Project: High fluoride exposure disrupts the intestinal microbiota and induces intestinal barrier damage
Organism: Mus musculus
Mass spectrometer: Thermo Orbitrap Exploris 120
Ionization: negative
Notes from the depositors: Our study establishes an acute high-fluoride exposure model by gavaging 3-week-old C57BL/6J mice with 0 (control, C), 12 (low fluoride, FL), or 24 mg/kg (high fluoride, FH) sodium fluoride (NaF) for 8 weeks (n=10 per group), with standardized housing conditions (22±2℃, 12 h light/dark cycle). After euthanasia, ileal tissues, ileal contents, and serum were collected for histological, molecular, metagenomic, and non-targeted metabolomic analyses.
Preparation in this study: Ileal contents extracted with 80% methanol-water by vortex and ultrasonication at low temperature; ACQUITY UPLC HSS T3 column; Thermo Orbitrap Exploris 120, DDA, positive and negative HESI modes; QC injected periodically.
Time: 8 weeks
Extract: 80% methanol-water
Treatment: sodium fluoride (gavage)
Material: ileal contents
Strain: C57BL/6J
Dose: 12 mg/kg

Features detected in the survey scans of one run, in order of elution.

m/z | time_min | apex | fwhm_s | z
877.511 | 4.88 | 4.9e5 | 1 | -
960.617 | 4.88 | 2.1e6 | 3 | 1
471.310 | 4.88 | 1.3e6 | 2 | 1
475.267 | 4.88 | 1.2e6 | 1 | -
555.211 | 4.88 | 8.5e5 | 1 | -
607.129 | 4.88 | 8.4e5 | 1 | 1
699.447 | 4.88 | 5.0e5 | 1 | -
511.273 | 4.88 | 4.7e5 | 10 | -
200.858 | 4.88 | 4.6e5 | 11 | -
879.596 | 4.89 | 1.0e6 | 2 | 1
647.452 | 4.89 | 7.7e5 | 1 | -
871.587 | 4.89 | 6.5e5 | 2 | -
934.501 | 4.89 | 1.0e6 | 4 | -
401.126 | 4.89 | 8.7e5 | 7 | -
909.610 | 4.89 | 5.7e5 | 1 | -
873.594 | 4.89 | 5.0e5 | 1 | -
113.322 | 4.90 | 9.8e5 | 3 | -
111.020 | 4.90 | 5.9e5 | 13 | -
528.222 | 4.90 | 5.8e5 | 1 | -
510.210 | 4.90 | 5.6e5 | 1 | -
99.926 | 4.90 | 5.4e5 | 5 | -
90.953 | 4.90 | 1.5e6 | 2 | -
237.113 | 4.90 | 9.9e5 | 4 | -
301.147 | 4.90 | 6.8e5 | 3 | -
483.295 | 4.90 | 4.4e5 | 2 | -
203.894 | 4.91 | 2.2e6 | 3 | -
854.541 | 4.91 | 1.9e6 | 4 | -
523.220 | 4.91 | 1.5e6 | 4 | -
410.288 | 4.91 | 1.2e6 | 4 | -
869.575 | 4.91 | 7.6e5 | 3 | -
497.312 | 4.91 | 4.9e5 | 4 | -
816.698 | 4.91 | 1.6e6 | 2 | -
505.210 | 4.91 | 1.6e6 | 4 | 1
204.145 | 4.91 | 1.2e6 | 3 | -
816.178 | 4.91 | 1.1e6 | 2 | -
102.932 | 4.91 | 1.1e6 | 4 | -
203.888 | 4.91 | 7.7e5 | 3 | -
818.626 | 4.91 | 7.4e5 | 3 | -
457.295 | 4.91 | 6.5e5 | 4 | -
915.488 | 4.91 | 2.1e6 | 4 | -
267.160 | 4.91 | 1.5e6 | 4 | -
239.059 | 4.91 | 1.1e6 | 3 | -
101.820 | 4.92 | 5.7e5 | 2 | -
113.322 | 4.92 | 1.1e6 | 3 | -
116.921 | 4.92 | 6.9e5 | 4 | -
837.549 | 4.93 | 3.0e6 | 5 | 1
509.209 | 4.93 | 2.4e6 | 4 | -
933.496 | 4.93 | 1.6e6 | 4 | -
895.591 | 4.93 | 6.9e5 | 3 | -
509.267 | 4.93 | 6.7e5 | 2 | -
996.431 | 4.93 | 6.5e5 | 3 | 1
372.184 | 4.93 | 5.4e5 | 3 | -
446.256 | 4.93 | 1.9e6 | 5 | -
857.613 | 4.93 | 8.9e5 | 3 | -
937.568 | 4.93 | 7.3e5 | 2 | -
893.573 | 4.93 | 5.8e5 | 2 | -
527.219 | 4.94 | 2.5e6 | 4 | -
935.553 | 4.94 | 1.2e6 | 4 | 1
909.606 | 4.94 | 9.0e5 | 2 | -
916.492 | 4.94 | 1.2e6 | 4 | 1
503.257 | 4.94 | 1.2e6 | 2 | -
839.555 | 4.94 | 8.0e5 | 4 | -
524.201 | 4.94 | 6.3e5 | 2 | -
418.226 | 4.94 | 6.2e5 | 2 | -
795.539 | 4.94 | 5.9e5 | 2 | -
483.295 | 4.94 | 4.6e5 | 2 | -
465.321 | 4.95 | 1.8e6 | 2 | 1
475.266 | 4.95 | 1.8e6 | 2 | 1
607.129 | 4.95 | 1.4e6 | 2 | 1
555.210 | 4.95 | 1.2e6 | 2 | 1
565.246 | 4.95 | 6.3e5 | 2 | -
277.769 | 4.95 | 6.1e5 | 6 | -
631.347 | 4.95 | 9.4e5 | 3 | -
907.592 | 4.95 | 7.4e5 | 3 | 1
536.299 | 4.95 | 7.3e5 | 6 | -
449.254 | 4.95 | 6.7e5 | 3 | 1
877.581 | 4.95 | 4.1e5 | 1 | -
317.175 | 4.95 | 3.9e5 | 2 | -
593.358 | 4.96 | 2.9e6 | 3 | 1
797.556 | 4.96 | 2.2e6 | 3 | 1
634.151 | 4.96 | 1.3e6 | 5 | 1
487.305 | 4.96 | 9.7e5 | 3 | 1
88.842 | 4.96 | 9.2e5 | 2 | -
449.326 | 4.96 | 7.5e5 | 2 | -
693.284 | 4.96 | 5.6e5 | 1 | -
260.610 | 4.96 | 4.4e5 | 11 | -
88.954 | 4.96 | 4.2e5 | 2 | -
478.262 | 4.96 | 7.3e5 | 10 | -
469.296 | 4.96 | 7.2e5 | 2 | -
457.317 | 4.96 | 6.0e5 | 1 | -
555.319 | 4.96 | 5.2e5 | 3 | -
301.147 | 4.96 | 4.0e5 | 5 | -
525.252 | 4.97 | 2.3e6 | 6 | -
599.231 | 4.97 | 1.1e6 | 3 | 1
781.560 | 4.97 | 9.4e5 | 2 | 1
87.065 | 4.97 | 8.3e5 | 1 | -
980.437 | 4.97 | 4.6e5 | 2 | 1
427.261 | 4.97 | 2.1e6 | 2 | 1
327.217 | 4.97 | 1.6e6 | 3 | 1
591.135 | 4.97 | 1.2e6 | 3 | 1
